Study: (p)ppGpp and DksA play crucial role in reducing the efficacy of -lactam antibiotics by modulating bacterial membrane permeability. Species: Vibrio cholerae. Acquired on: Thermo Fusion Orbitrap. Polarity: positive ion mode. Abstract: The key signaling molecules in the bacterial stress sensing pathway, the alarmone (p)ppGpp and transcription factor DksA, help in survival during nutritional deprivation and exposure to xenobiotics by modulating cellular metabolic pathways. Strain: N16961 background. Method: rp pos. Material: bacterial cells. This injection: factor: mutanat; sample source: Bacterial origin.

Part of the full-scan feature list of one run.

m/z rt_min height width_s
271.115 7.55 6.8e3 12
667.723 7.55 6.8e3 11
187.071 7.55 3.8e3 37
460.755 7.58 3.5e4 7
169.086 7.58 1.1e4 23
191.068 7.58 7.1e3 27
243.232 7.58 5.1e3 16
127.035 7.61 3.2e4 197
342.239 7.61 2.4e4 12
225.182 7.61 1.1e4 168
271.263 7.61 4.8e3 11
112.076 7.61 4.3e3 35
157.159 7.61 3.9e3 12
137.060 7.61 3.6e3 18
162.991 7.64 3.3e4 7
712.351 7.64 3.1e4 5
153.091 7.64 1.5e4 106
195.123 7.64 5.0e3 21
331.284 7.64 4.9e3 19
137.077 7.64 4.5e3 12
181.086 7.64 3.2e3 25
182.190 7.67 3.7e4 9
167.107 7.67 1.5e4 14
288.225 7.67 8.9e3 291
513.319 7.67 7.7e3 12
335.881 7.67 4.8e3 25
453.578 7.70 1.4e4 12
179.068 7.70 4.8e3 21
211.206 7.70 4.8e3 89
136.076 7.70 4.7e3 87
257.139 7.70 4.5e3 9
237.185 7.70 4.3e3 27
217.143 7.70 4.0e3 21
155.030 7.73 2.8e4 170
112.120 7.73 9.2e3 112
209.117 7.73 4.6e3 20
217.867 7.73 4.6e3 20
257.136 7.73 4.1e3 14
617.199 7.73 3.2e3 12
360.213 7.75 1.9e4 18
148.976 7.75 1.7e4 9
74.060 7.75 1.3e4 397
167.106 7.75 1.2e4 7
374.229 7.75 1.2e4 5
431.565 7.75 1.1e4 19
253.216 7.75 8.1e3 18
151.075 7.75 7.1e3 43
185.081 7.75 6.7e3 7
205.122 7.75 5.3e3 108
195.102 7.75 4.6e3 18
252.189 7.75 4.2e3 16
183.063 7.78 2.4e4 9
203.128 7.78 1.1e4 7
427.292 7.78 1.0e4 12
394.197 7.78 9.5e3 9
189.112 7.78 5.5e3 7
151.148 7.78 5.0e3 21
554.286 7.81 2.0e4 5
267.232 7.81 5.1e3 18
181.050 7.81 4.1e3 20
194.118 7.84 2.4e4 48
177.112 7.84 2.0e4 12
218.028 7.84 9.6e3 16
131.107 7.84 9.4e3 12
102.009 7.84 4.5e3 30
146.081 7.84 4.3e3 16
126.055 7.84 3.4e3 14
662.914 7.87 1.1e4 9
157.086 7.87 1.0e4 74
123.003 7.87 8.6e3 138
594.158 7.87 4.3e3 23
209.078 7.87 3.7e3 12
162.991 7.90 3.2e4 18
195.063 7.90 2.5e4 9
193.084 7.90 1.6e4 11
122.009 7.90 6.9e3 21
137.059 7.90 6.3e3 16
155.070 7.90 5.0e3 50
151.075 7.90 4.9e3 32
167.107 7.93 2.0e4 11
520.621 7.93 1.5e4 7
205.047 7.93 9.3e3 7
177.007 7.93 5.8e3 124
172.979 7.93 5.2e3 28
225.111 7.93 4.5e3 14
207.099 7.96 2.4e4 9
659.725 7.96 1.3e4 11
185.117 7.96 1.2e4 28
189.089 7.96 9.7e3 7
144.948 7.96 6.2e3 32
253.216 7.96 5.9e3 21
199.097 7.96 4.8e3 53
178.964 7.96 4.4e3 32
652.412 7.99 3.0e4 5
657.367 7.99 2.3e4 7
129.030 7.99 1.8e4 147
823.374 7.99 1.6e4 5
141.014 7.99 1.5e4 163
439.292 7.99 1.4e4 11
205.086 7.99 1.3e4 16
